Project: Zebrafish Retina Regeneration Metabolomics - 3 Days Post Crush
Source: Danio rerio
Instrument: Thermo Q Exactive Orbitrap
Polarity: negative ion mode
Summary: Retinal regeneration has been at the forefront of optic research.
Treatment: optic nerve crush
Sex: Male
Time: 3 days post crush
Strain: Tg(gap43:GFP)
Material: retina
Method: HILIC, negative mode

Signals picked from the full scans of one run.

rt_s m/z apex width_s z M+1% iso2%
465 390.870 6.7e4 23 - - -
465 238.911 6.6e4 31 - - -
466 135.029 8.4e5 6 - - -
466 203.067 7.3e5 7 1 8 -
466 233.078 6.3e5 7 - - -
466 260.089 3.6e5 8 1 12 -
466 230.007 2.7e5 16 - - -
466 252.040 1.5e5 28 - - -
468 267.073 8.6e4 32 - - -
469 665.217 3.9e5 7 1 31 -
469 111.008 2.5e5 81 - - -
469 300.050 1.1e5 25 - - -
470 207.015 2.9e5 32 - - -
470 432.989 1.2e5 20 - - -
470 303.056 7.2e4 25 - - -
470 313.892 7.0e4 22 - - -
471 219.062 1.1e6 6 1 7 -
471 189.051 8.8e5 6 - - -
471 725.238 2.7e5 5 - - -
471 91.029 2.7e5 42 - - -
471 763.194 2.7e5 8 1 34 -
471 266.941 1.4e5 23 - - -
472 212.911 1.8e5 59 - - -
472 319.044 1.2e5 18 - - -
472 226.997 9.9e4 43 - - -
472 331.902 7.2e4 21 - - -
473 136.107 9.7e5 10 - - -
473 178.972 9.2e5 65 - - -
473 114.019 1.5e5 179 - - -
473 295.912 1.2e5 46 - - -
473 354.062 8.9e4 4 - - -
473 265.043 8.1e4 15 - - -
474 270.936 1.8e5 31 - - -
474 298.932 1.4e5 41 - - -
474 333.868 7.2e4 35 - - -
475 135.029 1.1e6 21 - - -
475 246.074 2.6e5 6 - - -
475 91.029 2.6e5 6 - - -
476 129.019 1.0e6 22 1 7 -
476 141.013 8.6e4 30 - - -
478 334.874 1.4e5 47 - - -
479 305.996 8.6e4 31 - - -
480 129.019 1.0e6 42 - - -
481 261.073 9.9e5 5 1 11 -
481 136.107 9.6e5 10 - - -
481 160.937 7.3e4 7 - - -
482 163.024 2.9e5 84 - - -
482 194.910 7.8e4 27 - - -
482 274.178 7.6e4 7 - - -
483 148.033 2.5e5 66 - - -
483 171.029 7.2e4 43 - - -
484 192.911 7.1e5 65 - - -
484 230.530 6.0e5 9 2 19 -
484 196.902 3.4e5 68 - - -
484 495.103 1.2e5 6 - - -
484 364.986 7.1e4 54 - - -
485 196.904 1.9e5 73 - - -
485 249.026 1.3e5 19 - - -
486 124.007 8.0e4 84 - - -
486 134.035 6.7e4 41 - - -
487 227.044 8.7e5 19 1 5 -
487 275.126 1.5e5 9 - - -
488 547.123 4.6e5 6 1 17 -
488 487.101 1.5e5 5 - - -
488 607.061 7.8e4 4 - - -
491 370.924 9.4e4 76 - - -
492 270.889 1.4e5 82 - - -
492 76.969 6.7e4 104 - - -
493 91.029 2.5e5 16 - - -
493 132.954 9.5e4 46 - - -
493 194.901 8.3e4 18 - - -
494 247.058 1.2e5 9 - - -
494 160.892 6.7e4 159 - - -
495 422.089 6.7e4 5 - - -
496 579.029 4.8e5 4 - - -
496 300.002 4.2e5 4 - - -
496 289.011 2.5e5 4 - - -
496 402.996 2.1e5 4 - - -
496 175.024 1.2e5 5 - - -
496 236.871 1.1e5 122 - - -
497 314.928 1.2e5 62 - - -
497 371.869 1.0e5 70 - - -
497 374.895 6.9e4 88 - - -
498 136.107 9.3e5 34 - - -
498 311.902 3.4e5 76 1 14 12
499 293.892 1.5e5 83 - - -
499 294.889 9.0e4 75 - - -
500 210.932 9.8e5 178 - - -
500 370.870 4.3e5 69 - - -
500 195.051 1.9e5 205 - - -
500 274.881 1.8e5 86 - - -
500 211.931 1.0e5 63 - - -
500 428.839 9.4e4 47 - - -
501 292.892 6.8e5 81 - - -
501 209.934 2.7e5 128 - - -
501 91.029 2.6e5 9 - - -
501 263.042 1.3e5 36 - - -
502 827.270 1.4e5 9 - - -
502 233.979 1.4e5 90 - - -
502 256.962 9.4e4 83 - - -
503 232.979 9.7e5 115 - - -
503 241.060 8.5e5 41 1 8 -
503 233.925 5.2e5 92 - - -
503 117.018 5.0e5 85 1 6 -
503 328.028 3.5e5 53 - - -
503 312.900 2.2e5 79 - - -
503 277.102 1.3e5 18 - - -
503 406.006 1.0e5 24 - - -
503 352.859 8.0e4 73 - - -
504 173.104 6.3e5 24 - - -
504 173.957 5.5e5 128 - - -
504 261.128 3.0e5 28 - - -
504 178.121 2.0e5 23 - - -
504 299.084 1.7e5 18 - - -
504 180.121 6.8e4 13 - - -
505 165.040 5.6e5 97 - - -
505 292.947 5.4e5 89 - - -
505 136.099 2.6e5 24 - - -
505 293.946 9.1e4 83 - - -
506 154.947 4.6e5 115 - - -
506 240.871 2.5e5 153 - - -
506 262.990 2.4e5 32 - - -
506 234.929 6.8e4 81 - - -
507 135.029 1.0e6 5 - - -
507 294.943 6.8e4 75 - - -
508 260.026 1.9e5 17 1 29 -
508 78.958 1.8e5 38 - - -
508 310.957 1.0e5 86 - - -
508 246.146 7.9e4 15 - - -
509 174.962 8.8e4 84 - - -
509 162.893 8.0e4 188 - - -
510 135.029 1.0e6 14 - - -
510 160.937 7.6e4 14 - - -
510 372.867 6.5e4 57 - - -
512 257.975 6.2e5 172 - - -
512 350.861 5.4e5 48 1 27 -
512 273.884 4.8e5 89 - - -
512 313.932 4.6e5 111 - - -
512 288.910 3.1e5 101 - - -
512 413.081 1.9e5 5 - - -
513 366.887 7.1e4 40 - - -
514 101.023 3.3e5 14 - - -
514 342.045 2.5e5 51 1 16 -
515 221.060 5.7e5 31 1 9 6
515 174.954 4.0e5 153 - - -
515 243.042 1.0e5 22 - - -
516 319.064 3.9e5 22 - - -
516 216.135 3.6e5 7 - - -
516 318.849 1.1e5 81 - - -
516 241.087 1.1e5 20 - - -
516 390.102 7.5e4 8 - - -
517 364.890 1.4e5 34 - - -
519 286.913 7.7e5 110 - - -
519 368.872 1.5e5 85 - - -
519 348.867 7.4e4 91 - - -
520 335.953 1.9e5 30 - - -
520 239.872 9.3e4 144 - - -
521 129.055 4.2e5 229 - - -
521 237.872 1.6e5 141 - - -
521 287.912 1.3e5 83 - - -
521 227.101 1.2e5 18 - - -
521 232.131 1.1e5 9 - - -
521 268.902 8.5e4 106 - - -
522 273.158 7.3e4 10 - - -
522 258.974 7.3e4 32 - - -
522 391.909 7.2e4 32 - - -
522 212.929 6.5e4 106 - - -
523 131.082 3.1e5 21 - - -
523 136.862 8.2e4 14 - - -
524 116.926 1.8e5 42 - - -
524 159.113 1.4e5 14 - - -
524 315.849 6.9e4 74 - - -
526 132.867 2.5e5 116 - - -
526 134.864 1.8e5 86 - - -
527 136.107 7.9e5 8 - - -
527 202.120 7.8e4 9 - - -
528 236.972 1.1e6 226 - - -
528 274.142 8.4e4 7 - - -
528 260.126 7.1e4 6 - - -
529 135.029 9.7e5 15 - - -
529 238.870 1.9e5 136 - - -
529 482.103 1.3e5 10 - - -
529 316.848 7.7e4 66 - - -
530 611.146 1.3e6 7 1 21 8
530 132.029 1.0e6 9 - - -
530 302.053 5.7e5 10 - - -
530 425.082 4.6e5 14 1 12 10
530 633.129 3.4e5 8 1 22 -
530 273.892 2.5e5 194 - - -
530 306.067 1.9e5 8 2 39 -
530 327.052 1.7e5 9 - - -
530 234.872 1.6e5 144 - - -
530 316.060 1.3e5 12 - - -
530 324.043 1.1e5 10 - - -
530 242.873 1.1e5 148 - - -
530 333.029 7.3e4 8 - - -
531 255.881 1.0e5 177 - - -
531 655.111 9.0e4 9 - - -
531 240.052 7.6e4 15 - - -
532 351.869 6.7e4 119 - - -
